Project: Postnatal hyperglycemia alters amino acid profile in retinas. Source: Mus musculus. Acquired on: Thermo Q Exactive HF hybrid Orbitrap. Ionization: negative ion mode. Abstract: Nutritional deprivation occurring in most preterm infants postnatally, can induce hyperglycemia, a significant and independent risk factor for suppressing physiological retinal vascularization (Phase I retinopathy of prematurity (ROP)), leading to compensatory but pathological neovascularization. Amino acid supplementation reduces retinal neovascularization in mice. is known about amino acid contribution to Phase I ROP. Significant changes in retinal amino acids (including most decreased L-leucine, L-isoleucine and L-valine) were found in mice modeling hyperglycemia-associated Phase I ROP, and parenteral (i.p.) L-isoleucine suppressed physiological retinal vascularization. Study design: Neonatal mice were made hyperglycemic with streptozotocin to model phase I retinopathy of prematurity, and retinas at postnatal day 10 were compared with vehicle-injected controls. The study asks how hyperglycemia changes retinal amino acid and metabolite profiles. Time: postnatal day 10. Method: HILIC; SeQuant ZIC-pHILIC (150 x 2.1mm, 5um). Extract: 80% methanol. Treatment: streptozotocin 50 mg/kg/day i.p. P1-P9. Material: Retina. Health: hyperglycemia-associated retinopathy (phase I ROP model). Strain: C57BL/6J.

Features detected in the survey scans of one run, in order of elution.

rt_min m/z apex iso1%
12.29 299.103 1.6e4 -
12.31 96.976 8.5e4 -
12.31 379.028 3.6e4 -
12.31 94.996 3.1e4 -
12.31 317.027 2.5e4 -
12.31 339.057 2.4e4 -
12.31 313.004 1.9e4 -
12.33 361.018 6.0e4 9
12.33 306.066 2.1e4 -
12.36 146.997 4.0e4 -
12.36 109.040 3.6e4 -
12.36 397.130 2.3e4 -
12.36 91.029 1.7e4 -
12.36 145.051 1.6e4 -
12.38 334.125 1.3e5 14
12.38 107.035 7.2e4 -
12.38 246.968 2.7e4 -
12.38 341.108 1.6e4 -
12.40 85.028 1.0e5 5
12.40 260.088 5.3e4 13
12.40 367.051 3.2e4 -
12.40 174.051 3.0e4 -
12.40 526.153 1.8e4 -
12.40 259.041 1.6e4 -
12.42 95.979 1.3e5 -
12.42 171.040 7.8e4 -
12.42 243.027 4.9e4 -
12.42 254.015 3.6e4 -
12.42 166.956 2.3e4 -
12.42 136.990 2.0e4 -
12.42 297.972 2.0e4 -
12.42 190.035 1.9e4 -
12.42 148.043 1.8e4 -
12.45 369.022 3.8e4 -
12.45 173.015 3.7e4 -
12.45 147.040 3.6e4 -
12.45 184.967 3.0e4 -
12.45 188.938 2.9e4 -
12.45 94.992 1.9e4 -
12.45 391.004 1.6e4 -
12.47 229.082 1.2e5 11
12.47 364.985 5.2e4 -
12.47 162.959 4.9e4 -
12.47 189.051 4.2e4 -
12.47 122.966 3.1e4 -
12.47 235.953 2.6e4 -
12.49 94.963 2.8e4 -
12.49 154.946 2.1e4 -
12.49 228.931 2.1e4 -
12.49 390.981 1.9e4 -
12.49 173.956 1.6e4 -
12.51 253.049 8.2e4 9
12.51 152.979 6.2e4 -
12.51 156.942 3.3e4 -
12.51 190.972 3.1e4 -
12.51 192.972 2.5e4 -
12.51 213.001 2.4e4 -
12.51 211.034 2.1e4 -
12.51 293.012 2.1e4 -
12.54 107.035 9.7e4 -
12.54 382.995 5.4e4 -
12.54 92.024 3.4e4 -
12.54 136.050 1.8e4 -
12.54 91.029 1.7e4 -
12.54 128.992 1.6e4 -
12.56 208.045 3.1e4 -
12.56 94.996 3.0e4 -
12.56 83.013 2.7e4 -
12.56 267.958 2.1e4 -
12.59 233.077 7.1e4 11
12.59 201.985 5.9e4 -
12.59 275.125 5.0e4 12
12.59 261.016 2.7e4 -
12.59 385.062 2.0e4 -
12.61 99.008 1.4e5 -
12.61 324.994 2.5e4 -
12.61 466.014 2.2e4 -
12.61 354.020 1.8e4 -
12.61 91.039 1.7e4 -
12.61 228.027 1.6e4 -
12.63 223.993 5.6e4 -
12.63 161.008 2.8e4 -
12.63 173.067 2.5e4 -
12.63 130.997 2.0e4 -
12.66 217.988 8.0e4 -
12.66 444.032 6.0e4 -
12.66 340.997 3.9e4 -
12.66 350.049 2.3e4 -
12.66 132.055 2.3e4 -
12.66 180.003 2.0e4 -
12.66 332.039 1.9e4 -
12.66 145.051 1.9e4 -
12.66 195.968 1.8e4 -
12.66 585.052 1.6e4 -
12.68 140.041 1.4e5 -
12.68 139.981 4.6e4 -
12.68 422.050 3.7e4 -
12.68 542.009 2.1e4 -
12.70 391.033 5.5e4 -
12.70 370.031 4.1e4 -
